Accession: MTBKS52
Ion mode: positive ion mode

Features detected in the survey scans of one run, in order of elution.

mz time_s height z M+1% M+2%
189.119 92 1.9e1 - - -
111.008 92 4.3e1 - - -
147.028 92 3.2e1 - - -
391.986 92 1.8e1 - - -
229.149 92 1.3e1 - - -
322.083 92 1.2e1 - - -
175.020 93 2.4e1 - - -
394.977 93 1.8e1 - - -
157.011 93 4.7e1 - - -
263.957 93 3.4e1 - - -
287.971 93 2.3e1 - - -
287.977 94 2.3e1 - - -
289.982 94 2.1e1 - - -
201.955 94 3.8e1 - - -
143.956 94 1.5e1 - - -
337.088 95 2.8e1 - - -
158.962 98 4.8e1 - - -
114.070 98 1.3e1 - - -
130.964 99 2.9e1 - - -
337.588 99 2.5e1 - - -
337.092 100 7.0e1 - - -
141.956 101 5.6e1 - - -
228.969 101 3.4e1 - - -
348.070 101 2.0e1 - - -
143.957 102 2.0e1 - - -
117.937 102 1.6e1 - - -
128.033 102 1.0e1 - - -
128.950 105 3.0e1 - - -
141.959 105 5.7e1 - - -
101.025 106 1.2e1 - - -
124.048 106 3.5e1 - - -
170.078 106 3.1e1 - - -
127.037 106 1.6e1 - - -
114.971 106 1.3e1 - - -
202.957 106 1.0e1 - - -
124.052 107 4.5e1 - - -
121.064 107 3.4e1 - - -
186.953 107 1.5e1 - - -
514.119 108 5.9e1 - - -
645.161 108 2.6e1 - - -
697.099 108 1.4e1 1 50 -
130.047 108 7.0e1 - - -
385.084 109 3.7e1 - - -
538.119 109 3.1e1 - - -
114.975 109 1.5e1 - - -
129.019 109 1.4e1 - - -
163.099 109 1.2e1 - - -
484.117 109 1.8e1 - - -
205.035 111 2.6e1 - - -
241.152 112 3.3e1 - - -
355.075 113 5.2e1 - - -
119.049 113 4.5e1 - - -
275.564 113 1.8e1 - - -
667.076 113 1.8e1 - - -
152.058 113 3.6e1 - - -
219.133 113 3.5e1 - - -
290.977 114 2.4e1 - - -
159.025 114 1.1e1 - - -
217.955 114 3.5e1 - - -
219.045 115 1.4e1 - - -
113.967 115 3.4e1 - - -
205.039 115 2.6e1 - - -
142.042 115 9.5e0 - - -
169.013 116 5.2e1 - - -
123.047 116 1.1e1 - - -
357.221 117 1.9e1 - - -
158.961 119 5.7e1 - - -
121.066 119 2.2e1 - - -
157.998 119 9.7e0 - - -
241.152 120 3.2e1 - - -
186.958 120 2.1e1 - - -
111.020 121 1.4e1 - - -
233.146 122 4.5e1 - - -
258.144 122 2.1e1 - - -
186.073 124 1.5e1 - - -
253.126 125 1.1e1 - - -
116.065 126 1.1e1 - - -
186.955 127 2.3e1 - - -
241.155 127 1.9e1 - - -
113.963 127 4.5e1 - - -
235.018 128 1.0e1 - - -
111.016 129 1.0e1 - - -
113.964 130 5.5e1 - - -
261.145 131 5.6e1 - - -
111.022 131 1.4e1 - - -
130.966 132 5.1e1 - - -
481.114 132 2.4e1 - - -
143.955 132 1.8e1 - - -
112.961 132 1.5e1 - - -
114.971 134 2.0e1 - - -
269.113 134 2.9e1 - - -
117.936 136 1.3e1 - - -
128.951 137 4.2e1 - - -
117.932 137 1.2e1 - - -
143.960 137 1.2e1 - - -
356.016 138 2.1e1 - - -
114.075 138 1.1e1 - - -
158.001 139 1.1e1 - - -
166.085 139 1.0e1 - - -
186.954 140 2.6e1 - - -
271.078 143 2.3e1 - - -
128.949 145 3.7e1 - - -
215.139 146 1.1e1 - - -
300.175 146 9.7e0 - - -
186.957 147 2.9e1 - - -
138.052 147 1.3e1 - - -
247.130 148 6.3e1 - - -
114.971 148 1.7e1 - - -
111.984 148 1.4e1 - - -
141.958 150 5.2e1 - - -
128.952 150 4.8e1 - - -
112.012 150 1.1e1 - - -
113.964 150 5.6e1 - - -
116.068 151 9.4e0 - - -
112.953 152 1.1e1 - - -
103.054 153 4.6e1 - - -
186.954 154 2.6e1 - - -
338.105 154 1.7e1 - - -
115.960 154 1.2e1 - - -
434.166 156 3.7e1 - - -
114.967 156 1.5e1 - - -
295.122 157 1.2e1 - - -
166.088 158 3.8e1 - - -
117.938 158 1.5e1 - - -
112.959 158 1.2e1 - - -
141.958 158 4.5e1 - - -
404.154 159 3.3e1 - - -
203.138 159 4.4e1 - - -
217.104 160 3.0e1 - - -
111.016 162 2.1e1 - - -
158.086 162 9.7e0 - - -
202.107 162 3.7e1 - - -
422.158 163 1.3e1 - - -
173.123 164 3.0e1 - - -
111.987 165 1.1e1 - - -
186.956 166 3.0e1 - - -
114.970 166 1.8e1 - - -
158.082 166 1.9e1 - - -
141.960 167 4.2e1 - - -
259.043 167 4.2e1 - - -
242.154 167 1.9e1 - - -
516.233 168 2.0e1 - - -
111.020 169 2.5e1 - - -
112.956 169 1.8e1 - - -
203.137 171 6.3e1 - - -
117.934 171 1.3e1 - - -
259.041 172 4.3e1 - - -
186.953 172 3.5e1 - - -
115.966 172 1.0e1 - - -
186.957 173 3.2e1 - - -
100.508 173 1.0e1 - - -
114.973 174 1.9e1 - - -
247.122 175 1.5e1 - - -
135.102 176 3.2e1 - - -
111.016 177 1.9e1 - - -
111.981 177 1.4e1 - - -
141.956 177 3.6e1 - - -
116.071 178 1.0e1 - - -
156.964 180 1.2e1 - - -
112.014 180 9.9e0 - - -
239.149 182 1.5e1 - - -
298.098 183 6.7e1 - - -
302.200 183 1.7e1 - - -
169.980 185 1.1e1 - - -
231.169 185 5.6e1 - - -
111.021 185 2.2e1 - - -
115.963 186 1.3e1 - - -
229.151 186 5.2e1 - - -
141.955 186 3.8e1 - - -
135.102 188 1.5e1 - - -
171.990 188 1.0e1 - - -
229.157 190 3.6e1 - - -
130.061 192 1.6e1 - - -
147.061 192 1.1e1 - - -
112.958 192 1.0e1 - - -
145.929 193 1.5e1 - - -
406.129 194 4.4e1 - - -
411.091 194 2.7e1 - - -
165.056 194 1.2e1 - - -
190.088 194 9.9e0 - - -
307.166 194 6.1e1 - - -
149.952 194 1.0e1 - - -
130.968 195 4.2e1 - - -
117.936 195 1.1e1 - - -
562.229 196 4.1e1 - - -
159.966 196 1.1e1 - - -
727.211 197 1.4e1 - - -
112.955 197 1.2e1 - - -
110.017 198 1.4e1 - - -
112.013 199 1.1e1 - - -
100.509 200 1.0e1 - - -
114.971 200 1.3e1 - - -
186.954 201 3.1e1 - - -
111.018 201 2.4e1 - - -
117.941 201 9.8e0 - - -
279.140 201 1.0e1 - - -
112.016 203 1.0e1 - - -
115.964 206 1.5e1 - - -
112.011 206 1.0e1 - - -
147.044 206 4.2e1 - - -
158.006 207 1.0e1 - - -
186.955 208 3.5e1 - - -
112.961 208 1.8e1 - - -
149.947 208 1.0e1 - - -
141.956 211 3.6e1 - - -
110.019 211 1.0e1 - - -
159.968 211 1.0e1 - - -
110.015 212 1.1e1 - - -
117.936 213 1.3e1 - - -
117.092 213 4.9e1 - - -
157.996 213 1.5e1 - - -
156.965 213 1.3e1 - - -
332.046 214 2.0e1 - - -
102.013 214 1.0e1 - - -
159.962 215 1.0e1 - - -
112.956 215 1.7e1 - - -
112.013 215 1.0e1 - - -
436.170 216 6.6e1 - - -
613.133 217 5.1e1 - - -
100.508 217 9.8e0 - - -
603.126 217 3.8e1 - - -
114.971 217 1.4e1 - - -
130.158 218 3.0e1 - - -
438.181 218 4.8e1 - - -
437.175 218 1.3e1 - - -
110.019 218 1.2e1 - - -
186.958 219 3.7e1 1 8 -
114.075 219 1.0e1 - - -
727.197 220 2.2e1 1 23 -
449.105 220 3.5e1 - - -
147.046 221 2.4e1 - - -
209.151 221 2.2e1 - - -
159.962 221 1.1e1 - - -
111.983 222 1.5e1 - - -
141.960 223 3.6e1 - - -
157.999 223 1.3e1 - - -
221.054 223 1.3e1 - - -
113.964 224 6.1e1 - - -
420.247 225 1.6e1 - - -
128.952 225 5.9e1 - - -
112.011 226 1.4e1 - - -
406.166 226 6.1e1 - - -
112.016 226 1.2e1 - - -
112.954 226 1.1e1 - - -
100.504 226 1.0e1 - - -
681.056 227 4.2e1 - - -
608.096 228 6.9e1 - - -
1215.202 228 6.1e1 - - -
634.055 228 5.6e1 - - -
924.606 228 2.0e1 - - -
598.133 228 1.8e1 - - -
925.144 228 1.6e1 - - -
111.980 228 1.2e1 - - -
633.051 228 1.0e1 - - -
635.064 228 4.6e1 - - -
1183.277 228 3.2e1 - - -
338.545 228 2.8e1 - - -
634.560 228 1.6e1 - - -
318.196 228 1.3e1 - - -
680.068 229 5.8e1 - - -
607.603 229 4.2e1 - - -
614.131 229 3.5e1 - - -
675.088 229 2.0e1 - - -
169.976 230 1.2e1 - - -
110.017 230 1.1e1 - - -
408.175 231 5.7e1 - - -
1215.219 231 1.5e1 - - -
564.134 232 2.6e1 - - -
318.026 232 1.8e1 - - -
723.090 234 4.9e1 - - -
304.004 234 3.0e1 - - -
182.966 234 1.3e1 - - -
209.152 235 5.2e1 - - -
1221.307 235 1.4e1 - - -
110.022 235 1.3e1 - - -
609.134 236 3.8e1 - - -
111.980 236 1.9e1 - - -
141.957 236 3.9e1 - - -
447.099 236 1.2e1 - - -
515.137 237 4.6e1 - - -
112.958 237 1.5e1 - - -
169.981 237 9.7e0 - - -
757.213 238 2.2e1 - - -
461.259 238 1.2e1 - - -
727.212 238 6.5e1 - - -
186.958 238 3.5e1 - - -
640.768 238 1.9e1 - - -
595.167 240 5.3e1 - - -
115.961 240 1.5e1 - - -
110.017 240 1.5e1 - - -
112.019 240 1.1e1 - - -
147.043 241 9.4e0 - - -
209.150 242 4.9e1 - - -
652.794 242 5.6e1 - - -
653.306 242 3.9e1 2 49 -
331.054 243 1.7e1 - - -
1130.288 244 6.8e1 - - -
591.605 244 3.1e1 - - -
620.060 244 2.1e1 - - -
594.105 244 1.4e1 - - -
1154.251 244 1.2e1 - - -
1185.199 244 2.9e1 - - -
330.544 244 2.4e1 - - -
787.083 245 1.1e1 - - -
434.020 245 5.7e1 - - -
727.202 245 4.8e1 - - -
111.980 246 1.5e1 - - -
611.153 246 5.7e1 - - -
731.039 246 5.1e1 - - -
115.963 247 1.1e1 - - -
451.112 247 4.7e1 - - -
448.099 247 4.2e1 - - -
169.973 247 1.3e1 - - -
151.039 248 6.1e1 - - -
145.935 248 1.6e1 - - -
589.610 249 1.3e1 - - -
114.971 249 1.1e1 - - -
445.132 249 1.3e1 - - -
171.989 249 1.1e1 - - -
618.066 250 6.8e1 - - -
619.062 250 4.5e1 - - -
618.559 250 2.2e1 - - -
548.155 250 5.3e1 1 25 -
566.546 250 1.4e1 - - -
1152.296 250 1.4e1 - - -
128.954 251 5.0e1 - - -
159.105 252 2.2e1 - - -
156.969 252 1.0e1 - - -
375.129 252 9.6e0 - - -
128.949 253 5.2e1 - - -
110.019 253 1.8e1 - - -
757.219 254 1.0e1 - - -
449.101 257 1.9e1 - - -
186.953 258 3.1e1 - - -
619.134 258 2.0e1 - - -
112.017 258 1.6e1 - - -
154.987 259 1.7e1 - - -
169.976 259 1.6e1 - - -
338.097 260 1.3e1 - - -
186.958 260 3.6e1 - - -
482.221 260 3.2e1 - - -
577.152 260 1.8e1 - - -
145.928 260 1.3e1 - - -
128.951 261 4.8e1 - - -
115.962 261 1.8e1 - - -
741.196 262 2.9e1 - - -
159.966 262 1.3e1 - - -
536.207 263 1.5e1 - - -
779.167 263 4.7e1 - - -
202.089 263 3.9e1 - - -
105.034 263 3.5e1 - - -
566.154 263 3.1e1 - - -
427.026 263 1.9e1 - - -
395.090 264 3.7e1 - - -
756.191 264 2.7e1 - - -
337.063 264 2.1e1 - - -
518.207 264 1.8e1 - - -
761.838 264 1.1e1 - - -
171.996 264 1.2e1 - - -
373.242 265 1.7e1 - - -
809.173 265 3.7e1 - - -
840.110 266 3.7e1 - - -
841.126 266 3.1e1 - - -
627.426 266 3.1e1 - - -
219.103 266 3.4e1 - - -
801.177 266 2.7e1 - - -
565.157 268 2.8e1 - - -
209.075 268 1.2e1 - - -
579.169 269 2.4e1 - - -
593.141 269 1.5e1 - - -
248.970 269 1.1e1 - - -
114.969 269 1.5e1 - - -
182.980 269 1.1e1 - - -
130.966 270 6.8e1 - - -
141.959 270 4.2e1 - - -
801.202 270 2.5e1 - - -
593.147 270 1.2e1 - - -
536.227 271 1.6e1 - - -
169.977 272 1.5e1 - - -
113.964 272 6.9e1 - - -
111.982 272 1.9e1 - - -
186.956 275 4.1e1 - - -
156.963 275 1.0e1 - - -
141.959 275 4.4e1 - - -
787.201 276 3.5e1 1 66 -
114.970 277 1.5e1 - - -
156.970 277 1.4e1 - - -
100.509 278 1.3e1 - - -
159.963 278 1.1e1 - - -
356.225 278 2.0e1 - - -
113.965 279 5.7e1 - - -
115.962 279 1.6e1 - - -
117.934 279 1.0e1 - - -
341.134 279 6.7e1 - - -
111.985 279 2.1e1 - - -
114.974 279 1.1e1 - - -
139.022 279 1.0e1 - - -
593.140 280 6.0e1 - - -
669.155 280 3.3e1 - - -
169.977 280 2.0e1 - - -
